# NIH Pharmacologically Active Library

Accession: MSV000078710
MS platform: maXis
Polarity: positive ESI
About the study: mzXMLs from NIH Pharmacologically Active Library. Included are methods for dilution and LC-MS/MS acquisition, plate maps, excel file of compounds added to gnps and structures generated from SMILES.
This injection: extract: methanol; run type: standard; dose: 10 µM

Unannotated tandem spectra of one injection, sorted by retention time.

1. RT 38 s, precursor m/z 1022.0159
959.9582 16
945.0626 10
944.9813 15
944.2306 12
943.9833 100
942.8000 5
899.5696 10
821.1123 14
661.8915 7
645.7441 14
614.3286 12
566.0311 12
389.9307 12
135.0000 15

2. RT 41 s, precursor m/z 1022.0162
944.9899 28
943.9972 100
842.6785 36
747.9638 27
592.6256 28
566.7128 36
528.7651 29
528.4999 29
489.9755 36
480.9770 35
472.8059 32
452.9302 29
197.0750 29
133.9844 36

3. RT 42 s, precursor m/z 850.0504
809.9944 22
808.9648 17
807.9903 100
807.8546 21
788.9703 19
760.7716 19
680.3701 17
655.9393 21
563.9509 18
431.9371 17
425.3318 18
299.9105 22
254.9585 19
236.9513 28

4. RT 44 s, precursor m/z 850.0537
809.0480 15
809.0000 24
808.0088 100
676.0318 16
563.9681 17
543.9949 14
543.9386 17
483.7877 19
452.0200 13
451.9603 15
224.9655 20
220.2500 13
183.0292 19
173.9914 16

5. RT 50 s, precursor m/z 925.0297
923.0157 32
922.1429 3
922.0092 100
790.9958 3
789.9890 10
678.9725 3
677.9713 11
565.9604 4
453.9491 3
441.9844 2
342.9200 2
341.9474 2
339.9351 2
229.9197 2

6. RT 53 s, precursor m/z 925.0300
923.0161 38
922.0088 100
790.9940 3
789.9894 13
677.9750 14
675.9907 2
565.9580 2
545.9686 3
453.9469 4
411.9391 2
328.9735 2
321.9224 4
320.9192 2
256.9600 3

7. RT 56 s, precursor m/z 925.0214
923.0099 37
922.0121 100
790.9813 6
789.9882 11
678.9789 3
677.9753 9
566.9504 5
565.9598 5
545.9603 3
453.9413 3
348.9937 3
341.9352 3
321.9305 6
319.9399 2

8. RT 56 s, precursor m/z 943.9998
943.9902 100
923.0201 18
903.0302 19
895.4802 18
881.9582 24
693.1967 24
558.9324 18
541.0746 18
507.4924 22
442.4746 17
383.8827 16
250.1859 19
204.0597 18
142.1194 16

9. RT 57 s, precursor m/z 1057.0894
945.0513 21
944.9830 14
943.9811 100
943.6934 9
856.6030 8
828.9164 10
755.1235 9
702.2971 8
650.6091 13
623.7725 8
602.7667 10
398.9513 18
136.0732 24
124.9901 9

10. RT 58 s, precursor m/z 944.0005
943.9914 100
790.6879 15
764.7131 10
714.3788 12
695.6715 15
658.7870 11
541.7872 13
499.0043 16
448.9112 11
444.9897 16
425.8371 13
392.2175 11
338.3492 16
329.2369 11

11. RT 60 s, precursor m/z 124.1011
119.0521 55
107.0635 66
106.0630 19
103.0530 62
100.9025 16
70.8786 100
64.9698 58
58.9982 66

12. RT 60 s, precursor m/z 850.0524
810.0114 16
809.9604 14
809.0187 15
808.9622 18
807.9968 100
676.9791 21
675.9926 36
471.9711 14
465.2671 17
348.9747 13
328.9626 13
300.9315 18
266.9240 15
161.0367 20

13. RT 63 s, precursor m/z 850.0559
808.6867 18
807.9913 100
722.2200 16
695.7660 16
676.9794 15
675.9777 18
563.9796 15
563.7037 16
531.0101 17
431.9538 15
378.9729 15
319.9357 18
238.9562 17
101.8886 18

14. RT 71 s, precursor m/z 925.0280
923.0082 34
922.0099 100
790.9771 4
789.9854 10
678.9719 2
677.9780 13
566.9648 3
565.9626 5
545.9438 3
453.9468 5
433.9479 3
341.9277 2
321.9277 3
250.9102 2

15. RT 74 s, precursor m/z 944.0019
943.9955 100
902.0723 14
818.8380 17
725.1914 15
691.0961 15
657.6737 18
636.4313 14
596.6929 12
595.9298 12
507.5096 21
498.8885 19
395.9867 16
356.3377 13
268.9211 13

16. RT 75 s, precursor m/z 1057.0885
1014.4577 15
977.8929 16
944.9915 33
943.9872 76
942.5125 16
914.9280 18
839.3367 17
795.6146 16
657.8422 16
583.5327 21
578.9550 17
137.0776 21
136.0737 100
85.9827 20

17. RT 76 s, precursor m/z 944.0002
943.9943 100
941.5776 22
865.0863 24
797.6985 18
788.7410 22
785.0617 19
759.7233 19
677.9840 23
632.7559 19
609.7883 27
589.2098 20
514.1625 24
498.9684 30
119.8570 21

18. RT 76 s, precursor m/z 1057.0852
1039.9125 16
945.9527 23
944.9956 56
943.9883 79
889.2300 15
807.8602 16
790.0327 15
691.1482 23
685.2378 16
625.7961 19
276.8774 17
216.9923 22
136.0713 100
135.0023 25

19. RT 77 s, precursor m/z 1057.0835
1021.9427 18
1006.9033 16
995.9883 17
946.9788 21
944.9911 22
944.9446 32
943.9985 100
869.0077 16
546.9277 17
546.0438 17
342.9298 14
209.0164 21
149.0493 16
136.0753 51

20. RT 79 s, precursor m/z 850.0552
808.9905 51
808.0046 100
753.0249 20
695.9927 25
675.9869 43
583.9855 19
563.9880 19
545.9792 21
543.9615 21
533.7662 16
527.3572 22
508.7621 25
339.9293 25
319.9362 17

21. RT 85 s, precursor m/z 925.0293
923.0120 31
922.0099 100
921.8329 2
790.9901 3
789.9868 13
678.9722 4
678.0272 3
677.9744 7
565.9658 5
545.9506 3
321.9297 5
319.9362 3
250.9142 2
247.9294 3

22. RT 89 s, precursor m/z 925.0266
923.0135 37
922.0105 100
790.9905 5
789.9841 12
678.9777 4
677.9681 12
565.9670 7
545.9512 4
543.9603 3
453.9454 3
341.9310 3
321.9292 6
247.9325 2
229.9247 6

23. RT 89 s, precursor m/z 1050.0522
1042.9810 29
1029.9608 21
1029.9033 43
1005.9681 34
972.5063 42
944.0216 26
892.3210 31
864.9245 23
832.7377 34
639.9773 48
638.6739 30
512.4863 44
251.0998 36
129.0489 100

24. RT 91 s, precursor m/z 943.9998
943.9948 100
902.0129 10
640.8426 10
635.0415 12
596.7807 11
582.2452 13
498.4932 13
493.8914 12
442.4769 17
386.9066 17
329.2442 16
328.8543 12
300.8593 12
252.1286 10

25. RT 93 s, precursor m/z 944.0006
943.9941 100
934.3981 14
720.7984 16
624.5528 15
607.8737 14
508.5014 19
507.5011 18
498.4934 22
460.9973 13
457.9129 19
395.4684 16
386.4684 14
384.7955 15
348.9788 22

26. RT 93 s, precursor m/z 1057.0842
995.9384 30
945.0004 34
943.9973 100
943.8519 33
706.2793 37
566.8461 30
349.1313 28
327.9852 34
154.0799 26
139.0492 30
137.0673 28
136.0732 87
115.1071 33
114.1014 27

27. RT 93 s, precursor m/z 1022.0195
945.9914 36
944.9896 41
943.9846 100
942.4828 39
901.9953 33
809.9102 26
719.5912 52
675.9393 22
637.8485 23
627.4809 32
522.5005 45
511.1529 24
476.0621 37
101.0046 39

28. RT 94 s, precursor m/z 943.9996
923.5577 65
902.0610 69
832.5471 90
821.8713 69
731.5518 77
723.6492 77
676.3430 67
657.9448 71
566.4860 87
507.8015 75
443.9241 98
388.8783 100
340.1602 77
228.9264 90

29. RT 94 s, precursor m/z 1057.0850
995.9509 15
956.4592 22
944.9911 35
944.1821 18
943.9786 100
943.0693 15
921.9677 18
847.0006 18
800.8278 18
790.0168 16
761.6345 18
411.8745 16
137.0707 13
136.0732 59

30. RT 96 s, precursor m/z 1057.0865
945.0815 24
944.9808 23
944.0791 19
943.9839 100
895.7001 27
773.3845 19
663.7314 20
545.9742 23
140.0743 30
137.0824 22
137.0498 24
136.0735 72
134.9631 25
82.1075 25

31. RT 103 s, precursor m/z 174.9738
174.9708 30
156.9574 42
139.9424 28
138.9529 100
130.0149 53
91.0588 41
48.9211 42

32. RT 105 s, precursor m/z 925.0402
923.0116 37
922.0106 100
790.9905 5
789.9883 15
678.9682 2
677.9767 14
565.9592 3
454.9296 2
453.9452 3
451.9584 2
321.9279 3
247.9354 6
236.9578 2
229.9180 2

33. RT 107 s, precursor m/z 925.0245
923.0152 50
922.0115 100
919.1481 3
790.9991 7
789.9857 17
677.9812 5
566.9612 5
565.9606 9
545.9663 3
523.9655 3
454.9310 3
453.9521 5
433.9395 3
321.9233 7

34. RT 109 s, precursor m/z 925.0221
923.0137 27
922.2143 3
922.0121 100
790.9913 5
789.9905 10
678.9564 4
677.9782 10
565.9589 5
563.9531 2
453.9475 5
342.9172 3
321.9289 2
250.9115 2
166.0322 2

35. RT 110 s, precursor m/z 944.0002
943.9884 100
922.0286 16
789.9976 17
720.7239 15
700.7314 13
663.7676 10
653.7299 11
586.8989 11
507.5069 19
502.8312 11
498.5114 11
489.4829 13
432.7820 11
386.4724 20

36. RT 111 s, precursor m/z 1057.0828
944.9757 48
943.9985 100
847.6149 21
841.7090 21
831.7780 21
683.2136 24
588.9497 29
566.0646 20
549.4211 21
523.7115 20
473.8154 21
355.0731 25
177.1032 21
136.0726 81

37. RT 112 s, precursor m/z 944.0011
943.9932 100
902.0072 13
673.8659 16
657.9647 14
653.8364 18
617.8214 13
570.8382 12
554.1241 15
545.9602 24
480.9818 19
480.4756 17
451.4875 21
442.4774 20
186.9790 20

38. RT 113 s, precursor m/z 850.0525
809.0055 33
808.0026 100
691.7560 18
676.9718 21
676.0256 22
563.2174 25
515.9744 20
505.6868 23
472.9579 18
471.9370 21
452.9561 18
356.9018 20
175.9899 17
121.0958 26

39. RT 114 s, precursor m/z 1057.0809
978.0372 21
943.9864 100
882.8981 20
674.7603 25
643.6877 26
626.0809 23
616.7535 19
531.5015 30
481.2046 23
425.7101 23
418.8880 27
136.0710 98
115.0879 21
68.0554 19

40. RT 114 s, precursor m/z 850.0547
810.0071 21
809.0076 32
808.0820 20
807.9941 100
655.9554 23
573.8667 23
564.8530 24
543.9625 23
523.9666 24
451.9614 20
441.9388 19
328.8870 20
299.9281 26
164.9576 18

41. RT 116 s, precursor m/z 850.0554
810.0464 18
808.9984 44
808.0035 100
691.9604 25
686.5106 17
665.7996 18
563.9537 20
523.9451 17
482.8957 20
463.8307 17
328.9917 22
246.9131 20
175.2145 16
174.8169 18

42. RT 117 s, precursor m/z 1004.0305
944.9651 23
944.1210 32
943.9955 100
922.0015 18
908.9965 18
886.0706 19
808.9760 19
780.7468 18
757.6959 19
621.9393 17
616.7435 18
566.9362 27
565.6763 23
441.7463 18

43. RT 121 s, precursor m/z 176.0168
168.9227 23
156.9604 32
140.9708 46
138.9515 100
116.9766 32
46.9997 6
46.9575 31

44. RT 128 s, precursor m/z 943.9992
925.3732 51
901.9893 51
796.1880 53
745.5605 63
740.7805 51
709.8116 53
677.9641 61
640.9940 82
639.9161 90
565.9745 65
545.9183 75
514.8990 55
499.0090 67
442.4995 100

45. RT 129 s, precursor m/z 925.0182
923.0099 34
922.1713 3
922.0075 100
789.9890 8
678.9677 3
677.9685 11
565.9647 6
545.9609 2
454.9343 3
453.9536 3
321.9275 4
250.9114 2
229.9230 3
227.9292 2

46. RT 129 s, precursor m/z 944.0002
943.9928 100
902.0068 20
864.8762 20
780.9633 22
741.2624 19
654.7678 19
645.8857 19
565.9364 20
565.7991 20
559.8544 19
451.5045 21
430.8832 22
424.4623 20
409.9015 22

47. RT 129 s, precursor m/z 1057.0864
977.9120 16
945.9683 22
945.4297 15
944.9965 27
943.9855 100
943.8374 18
831.7143 21
760.9861 20
387.9290 18
137.0777 15
136.0848 24
136.0690 29
134.9584 17
94.8911 18

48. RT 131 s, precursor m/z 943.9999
943.9884 100
902.0008 17
789.9550 18
720.5309 16
715.2143 21
712.7467 23
708.7194 25
498.4868 25
451.4872 22
424.4787 22
315.2150 16
312.9646 17
256.9647 20
107.9696 18

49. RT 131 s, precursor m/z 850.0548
808.9990 33
808.0870 13
807.9923 100
799.9547 13
776.6476 15
676.0166 17
675.9804 12
568.8852 12
451.9652 18
350.9408 14
346.9441 12
326.2643 12
248.8966 14
107.9675 12

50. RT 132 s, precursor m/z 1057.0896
945.5465 18
943.9980 100
937.1318 18
761.7280 18
689.6900 17
658.7568 19
474.8210 14
426.8647 14
412.0119 25
322.3792 17
235.0010 19
216.9779 19
136.0698 82
132.1067 15

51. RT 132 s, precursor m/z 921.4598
813.3123 8
790.9933 12
789.9912 59
677.9769 100
657.9773 16
566.9594 12
565.9601 31
545.9623 12
453.9456 13
321.9356 9
299.9280 12
247.9376 10
229.9252 8
175.9885 9

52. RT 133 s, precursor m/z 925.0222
923.0100 42
922.0074 100
791.9761 3
790.9921 4
789.9814 14
678.9678 4
677.9754 10
657.9609 3
565.9618 5
545.9500 3
453.9459 2
341.9349 4
321.9291 5
319.9360 3

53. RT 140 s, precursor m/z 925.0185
923.0139 30
922.0099 100
790.9957 7
789.9910 13
678.9796 5
677.9800 12
657.9817 3
565.9585 6
545.9590 2
453.9487 7
431.9435 3
341.9314 3
321.9274 2
247.9339 2

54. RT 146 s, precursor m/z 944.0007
943.9869 100
922.0527 21
920.5907 19
901.9896 15
790.0115 15
704.7411 23
690.0613 15
662.8448 15
591.0189 20
590.2159 19
498.9869 39
480.4801 26
435.5023 19
392.8369 16

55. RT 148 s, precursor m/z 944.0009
943.9869 100
922.0222 26
821.6090 28
797.8232 22
733.1731 35
732.6505 25
727.3590 30
657.9755 22
606.7751 28
446.0906 28
440.0370 22
415.3921 33
382.9044 21
242.0739 32

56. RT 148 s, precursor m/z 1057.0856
945.9811 26
945.1671 18
944.9980 55
944.7021 25
943.9939 100
887.2855 21
851.7049 24
724.2651 18
638.7084 17
605.1779 18
534.4697 16
321.2581 18
136.0741 76
103.0572 18

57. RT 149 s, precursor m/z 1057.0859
945.0001 37
943.9960 100
941.0905 15
835.4846 15
825.6475 15
600.5405 13
520.8596 16
488.4794 18
271.9424 14
177.1086 13
139.0422 16
137.0615 16
136.0727 65
114.1078 15

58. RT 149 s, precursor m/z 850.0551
810.0237 22
808.9995 45
807.9983 100
675.9861 20
642.9507 20
602.9132 24
543.9486 23
540.7921 23
480.9951 26
409.0078 21
344.1105 23
299.9246 27
296.8442 28
245.9977 20

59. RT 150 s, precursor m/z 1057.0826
945.0058 28
943.9901 100
938.8629 17
859.9377 13
855.3214 16
836.8885 16
639.0755 18
417.3699 18
206.9899 19
136.0735 88
135.0070 15
126.8482 14
123.9553 13
99.0281 16

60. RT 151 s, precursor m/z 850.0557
807.9975 100
697.0795 41
694.9739 35
675.9828 38
581.9764 35
580.7719 49
563.0237 45
546.8395 41
503.9651 52
481.9557 42
395.9553 44
319.9288 36
225.0015 37
175.9898 48

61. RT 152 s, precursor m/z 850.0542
848.0209 20
809.0130 38
808.0612 23
807.9998 100
787.9600 22
695.9716 19
674.4658 27
655.9607 24
634.8464 23
615.0150 20
613.7521 20
601.2578 22
563.9560 20
301.9168 22

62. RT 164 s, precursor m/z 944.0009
943.9886 100
921.9683 16
770.9625 20
694.9113 15
664.8397 21
591.7159 17
545.0447 15
517.0015 21
507.4834 18
498.5015 27
480.9952 21
462.8497 21
400.9374 20
377.9667 18

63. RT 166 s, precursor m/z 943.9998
910.9002 61
795.9695 67
790.0005 83
785.7883 63
653.8674 81
565.9606 100
507.5074 70
498.9782 81
451.9954 74
426.1333 57
405.4133 57
399.7945 65
329.2445 72
175.9794 72

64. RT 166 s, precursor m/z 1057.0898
1039.8716 17
944.9978 29
943.9917 100
925.5736 18
846.7347 16
845.2933 16
831.1987 16
753.9427 17
593.0821 20
572.1232 14
403.8919 17
288.3571 15
137.0708 15
136.0735 61

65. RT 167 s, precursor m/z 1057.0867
944.9916 56
943.9825 94
834.6163 21
807.6749 22
806.6515 22
612.9635 21
600.7309 22
532.7321 21
470.9217 22
440.8727 22
235.0499 32
136.0755 100
134.9401 24
58.0512 25

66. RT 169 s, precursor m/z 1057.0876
958.1600 25
944.9987 35
943.9893 88
832.7319 20
702.7565 20
642.3459 22
633.2682 19
370.1797 24
294.0154 19
176.0244 29
138.0794 26
137.0756 41
136.0742 100
132.9821 19

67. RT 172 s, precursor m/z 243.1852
172.9170 9
171.9692 11
170.9619 100
168.9651 62
144.0597 7
128.1060 13
124.9234 7
123.1144 21
116.9521 7
103.0977 10
102.0912 40
90.0438 8
89.0400 7
55.9134 9

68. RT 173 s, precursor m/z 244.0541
171.9667 8
171.0143 6
170.9621 100
169.9639 11
169.0419 5
168.9639 66
168.9280 5
163.0917 5
120.1253 6
110.9305 6
103.9482 5
102.0899 5
94.9649 5
89.0399 10

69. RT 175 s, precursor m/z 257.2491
212.1531 27
202.1074 38
200.9245 22
186.0902 24
182.0856 23
170.1175 22
156.1022 24
144.0668 22
139.9778 25
126.0515 27
124.1238 24
123.1171 22
108.0938 27
102.0893 100

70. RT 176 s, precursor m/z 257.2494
241.1428 34
240.1301 28
202.1043 100
185.1168 34
184.0919 32
145.0497 55
124.1150 30
123.1165 72
122.9867 33
120.9535 28
108.0979 32
102.0909 99
95.0862 46
59.9530 38

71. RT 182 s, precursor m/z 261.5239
203.1169 32
202.1063 62
184.1002 29
172.0804 27
155.0720 33
145.0493 37
123.1180 30
118.0857 37
117.1100 37
116.1050 100
102.0900 33
99.0420 26
90.1269 29
70.0067 27

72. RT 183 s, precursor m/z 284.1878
202.1060 100
201.1841 24
198.1327 28
191.8547 27
184.1188 20
171.0957 20
147.0539 29
145.0496 85
126.0582 21
105.0753 21
102.0916 28
99.0380 24
81.9651 28
61.9841 22

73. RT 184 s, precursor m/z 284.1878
243.1403 22
228.1172 21
203.0573 21
202.1063 100
156.0972 18
145.0487 48
143.0843 18
123.1181 23
104.0923 20
101.0233 21
99.0452 18
95.0832 21
81.0451 19
50.9293 21

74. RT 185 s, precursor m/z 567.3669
567.3635 47
485.2784 83
457.3552 26
368.2748 29
367.2570 26
324.2224 29
320.9942 28
317.3177 37
284.1757 45
228.1163 25
202.1045 100
167.7917 28
167.1427 25
123.1166 28

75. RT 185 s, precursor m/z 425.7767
331.2202 20
324.2195 21
298.1934 14
285.1768 35
246.1350 13
228.1081 14
202.1069 100
184.1364 14
184.0513 14
166.9909 16
145.0498 20
123.1184 21
122.1054 13
62.0500 13

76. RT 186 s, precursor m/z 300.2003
216.1205 66
202.1071 100
185.1166 26
159.0667 56
155.0793 25
145.0466 43
128.1147 43
123.1176 37
102.0921 84
101.8785 26
99.0439 47
95.0987 25
70.9775 27
50.9222 25

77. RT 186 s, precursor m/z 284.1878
226.9312 20
202.1068 65
194.9796 22
184.1322 22
170.0862 23
145.0489 100
127.0410 21
123.1193 31
108.0958 24
107.1419 22
102.0936 24
101.0214 22
99.0488 21
53.0010 19

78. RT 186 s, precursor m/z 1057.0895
944.0070 77
786.3957 26
776.8585 30
680.7547 26
609.7297 30
514.1042 27
496.5177 27
440.9307 26
416.9713 32
176.9575 36
139.0069 25
136.0731 100
132.9085 25
112.9625 33

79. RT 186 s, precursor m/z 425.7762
324.2160 33
285.1820 27
245.1487 27
203.1096 38
202.1065 100
197.1422 34
184.1322 70
170.0758 26
162.0765 29
145.0496 68
143.0945 59
110.0935 26
102.0935 24
91.0228 24

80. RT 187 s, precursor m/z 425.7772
385.2561 28
324.2012 41
285.1797 61
284.1828 37
268.9995 26
243.1498 30
202.1074 84
184.1309 100
166.1610 52
160.9458 28
154.1141 28
143.0889 26
123.1161 53
110.0977 24

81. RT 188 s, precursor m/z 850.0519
809.0555 20
808.9984 23
808.0068 100
642.7440 19
608.7380 19
545.9791 20
545.3701 23
503.9476 22
444.9608 22
341.2368 20
256.9777 20
254.9748 21
236.9640 23
202.1153 25

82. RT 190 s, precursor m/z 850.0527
808.9779 33
808.0116 100
706.8880 31
675.9830 22
675.7534 20
650.9239 20
500.9931 22
431.9460 20
360.0900 27
357.9743 28
311.1788 21
288.0294 20
202.1140 27
173.9916 22

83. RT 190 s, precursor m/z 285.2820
254.1110 38
202.1110 100
181.0504 32
171.1028 34
145.0488 36
143.0914 82
126.0560 32
110.9641 36
102.0897 42
101.0626 34
101.0306 36
93.8664 31
93.0717 38
81.0075 30

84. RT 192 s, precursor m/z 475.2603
331.0128 17
316.9491 14
305.0128 14
298.1762 15
279.8997 14
273.1252 14
270.1860 14
245.1337 17
204.1019 100
166.0714 15
137.0568 14
135.0426 70
133.8993 14
128.8376 20

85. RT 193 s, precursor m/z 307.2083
216.1259 34
204.1113 23
202.1081 96
200.1467 43
176.0877 27
159.0658 73
145.0490 65
124.1184 22
123.1173 100
116.1055 66
115.0354 47
112.0591 25
102.0961 57
99.0466 59

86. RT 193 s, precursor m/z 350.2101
319.1464 36
309.0095 34
202.1064 91
173.7870 37
162.0792 41
159.0755 31
145.0488 82
143.0919 100
135.0372 32
124.1159 46
123.1149 51
115.0397 43
114.8766 35
102.0908 30

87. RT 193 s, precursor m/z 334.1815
302.0691 11
285.1689 8
226.9494 10
219.1087 10
148.0694 14
146.0709 11
123.1173 21
122.0558 18
121.0740 5
120.0571 100
115.0431 7
101.0487 17
91.0741 13
73.1044 12

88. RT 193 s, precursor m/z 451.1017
296.1932 51
287.0172 53
285.0153 70
277.0258 48
275.0239 72
216.1180 55
202.1089 46
195.0827 52
156.0124 100
133.0004 50
128.0147 65
123.1214 55
112.0401 45
100.0195 99

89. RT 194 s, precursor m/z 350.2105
334.8842 29
285.1755 28
238.1450 26
228.1322 30
202.1078 100
190.9653 25
184.1255 28
162.0918 30
145.0484 85
144.0836 28
143.0919 25
136.0150 27
124.1224 36
105.0203 28

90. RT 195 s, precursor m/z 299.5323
260.7981 30
202.1105 54
201.1983 33
176.9735 30
162.0057 29
159.0043 34
145.0476 71
137.8689 31
126.0560 31
123.1141 50
117.1145 29
116.1087 100
102.0887 33
99.0439 63

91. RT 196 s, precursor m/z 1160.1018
948.0879 13
781.7870 15
669.7905 16
632.7516 16
566.7844 14
534.9068 14
251.8728 19
241.9238 15
241.8712 14
241.0726 40
239.0880 100
181.0478 15
133.9799 14
121.0651 12
